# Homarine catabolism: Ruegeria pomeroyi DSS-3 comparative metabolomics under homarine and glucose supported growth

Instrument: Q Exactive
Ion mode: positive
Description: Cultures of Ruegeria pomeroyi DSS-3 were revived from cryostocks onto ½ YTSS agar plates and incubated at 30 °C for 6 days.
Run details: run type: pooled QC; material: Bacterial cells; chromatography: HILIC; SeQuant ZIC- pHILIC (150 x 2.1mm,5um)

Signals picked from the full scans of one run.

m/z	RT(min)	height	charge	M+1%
156.0769	2.21	7.0e4	-	-
217.1072	2.21	6.8e4	-	-
153.0771	2.21	6.7e4	-	-
227.1752	2.21	6.6e4	-	-
108.0561	2.21	6.3e4	-	-
126.1027	2.21	5.9e4	-	-
100.0510	2.21	5.7e4	-	-
139.0865	2.21	5.7e4	-	-
111.0920	2.21	5.6e4	-	-
228.0977	2.21	5.6e4	-	-
204.1232	2.21	5.6e4	-	-
115.0871	2.21	5.3e4	-	-
143.0815	2.21	5.0e4	-	-
173.0811	2.21	5.0e4	-	-
137.0709	2.21	4.4e4	-	-
195.0879	2.21	4.2e4	-	-
236.1494	2.21	4.1e4	-	-
228.1230	2.21	4.0e4	-	-
133.0762	2.21	3.9e4	-	-
216.1233	2.21	3.8e4	-	-
315.1578	2.21	3.7e4	-	-
234.1340	2.21	3.7e4	-	-
252.1444	2.21	3.4e4	-	-
238.1286	2.21	3.2e4	-	-
157.0972	2.21	2.4e4	-	-
280.1386	2.21	2.4e4	-	-
247.1653	2.21	1.9e4	-	-
115.0756	2.21	1.7e4	-	-
99.0445	2.23	1.8e5	-	-
90.0555	2.23	1.5e5	-	-
138.0550	2.23	1.2e5	-	-
142.1227	2.23	1.2e5	-	-
152.0706	2.23	1.0e5	-	-
269.0631	2.23	9.6e4	-	-
229.0706	2.23	8.5e4	-	-
286.1495	2.23	6.9e4	-	-
279.1340	2.23	6.8e4	-	-
223.0811	2.23	6.7e4	-	-
316.1968	2.23	6.6e4	-	-
328.1624	2.23	6.2e4	-	-
